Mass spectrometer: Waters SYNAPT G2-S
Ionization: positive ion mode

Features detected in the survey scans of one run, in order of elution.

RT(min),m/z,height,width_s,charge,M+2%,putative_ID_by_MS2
9.11,725.473,6.0e3,27,-,-,
9.11,173.154,4.4e3,22,-,-,
9.17,723.466,9.8e4,16,2,-,
9.17,606.394,9.4e4,13,-,-,
9.17,701.453,9.4e4,13,1,-,
9.17,796.513,4.1e4,13,-,-,
9.17,720.987,3.5e4,25,-,-,
9.17,698.975,3.5e4,13,-,-,
9.17,818.527,3.1e4,16,-,-,
9.17,636.395,2.9e4,16,-,-,
9.17,709.442,2.8e4,16,1,-,
9.17,731.457,2.4e4,13,-,-,
9.17,713.490,1.8e4,13,-,-,
9.17,794.032,1.5e4,34,-,-,
9.17,666.412,8.4e3,43,-,-,
9.26,639.407,5.7e5,14,1,7,C33H60NaO10+
9.26,771.485,5.2e5,18,-,-,
9.26,705.477,1.5e5,18,1,-,
9.26,634.451,1.4e5,14,-,-,
9.26,766.529,1.2e5,18,-,-,
9.26,685.439,1.2e5,18,-,-,
9.26,815.512,1.0e5,18,1,-,
9.26,679.440,8.4e4,14,-,-,
9.26,774.499,5.1e4,14,2,-,
9.26,773.491,4.9e4,18,-,-,
9.26,676.961,2.8e4,30,-,-,
9.32,595.381,1.5e6,18,1,-,
9.32,552.358,6.6e5,18,-,-,
9.32,611.355,4.4e5,18,-,-,
9.32,590.425,3.4e5,18,-,-,
9.32,655.381,1.8e5,14,-,-,
9.32,464.306,1.5e5,13,-,-,
9.32,730.472,4.3e4,22,2,-,
9.32,752.486,4.1e4,18,-,-,
9.32,825.535,2.1e4,18,-,-,
9.32,133.086,2.1e4,70,-,-,
9.32,847.547,1.9e4,52,-,-,
9.32,764.522,1.8e4,30,-,-,
9.32,177.112,1.5e4,27,-,-,
9.40,782.568,6.1e5,52,1,-,
9.40,786.599,1.0e5,56,1,27,PC 36:2; C44H84NO8P [M+H]+
9.40,808.583,1.0e5,65,1,20,
9.40,708.460,6.3e4,14,1,-,
9.40,761.585,2.6e4,99,1,-,
9.40,803.523,2.4e4,14,-,-,
9.40,738.962,1.1e4,23,2,-,
9.40,783.489,1.0e4,43,-,-,
9.40,744.552,6.9e3,96,-,-,
9.40,756.552,5.8e3,48,-,-,
9.47,653.422,1.2e5,22,-,-,
9.47,686.447,5.6e4,18,1,-,
9.47,759.493,3.5e4,22,1,-,
9.47,781.505,3.4e4,22,-,-,
9.47,698.451,2.8e4,25,1,-,
9.47,742.479,1.9e4,18,-,-,
9.47,824.557,1.7e4,18,-,-,
9.47,786.500,1.7e4,30,-,-,
9.47,699.447,1.4e4,35,-,-,
9.47,717.451,1.4e4,34,-,-,
9.47,704.449,1.2e4,25,-,-,
9.47,787.666,1.1e4,69,1,-,
9.47,749.478,1.0e4,39,-,-,
9.47,689.435,1.0e4,34,1,-,
9.47,790.496,1.0e4,30,-,-,
9.47,814.527,1.0e4,35,-,-,
9.47,830.527,9.9e3,39,-,-,
9.47,736.481,9.4e3,34,-,-,
9.47,681.437,9.2e3,30,-,-,
9.47,800.510,8.6e3,44,-,-,
9.47,768.550,6.9e3,27,-,-,
9.47,761.463,5.3e3,30,-,-,
9.55,524.370,3.7e6,16,1,-,LPC 18:0; C26H54NO7P [M+H]+
9.55,546.352,4.8e5,16,-,-,LPC 18:0; C26H54NO7P [M+Na]+
9.55,664.433,3.2e4,22,-,-,
9.55,737.477,3.0e4,21,-,-,
9.55,832.541,2.1e4,35,1,-,
9.55,395.367,2.0e4,16,-,-,
9.55,767.485,1.9e4,30,1,-,
9.55,813.683,1.8e4,64,1,-,
9.55,817.516,1.5e4,34,1,56,
9.55,772.503,1.4e4,18,-,-,
9.55,784.507,1.1e4,35,2,-,
9.55,815.697,1.1e4,66,-,-,
9.55,849.554,1.0e4,35,-,-,
9.55,765.479,9.4e3,30,-,-,
9.55,745.489,9.3e3,39,-,-,
9.55,726.469,9.1e3,43,-,-,
9.55,749.515,8.4e3,26,-,-,
9.55,746.489,7.9e3,51,-,-,
9.55,801.499,7.0e3,55,-,-,
9.55,841.030,6.2e3,21,2,-,
9.55,784.900,5.7e3,30,-,-,
9.55,818.021,5.2e3,30,-,-,
9.62,810.525,2.3e4,21,2,-,
9.62,788.514,1.9e4,30,2,-,
9.62,723.458,1.9e4,21,-,-,
9.62,755.479,1.5e4,39,-,-,
9.62,812.614,1.4e4,55,1,-,
9.62,839.543,1.3e4,30,2,-,
9.62,756.477,1.2e4,34,-,-,
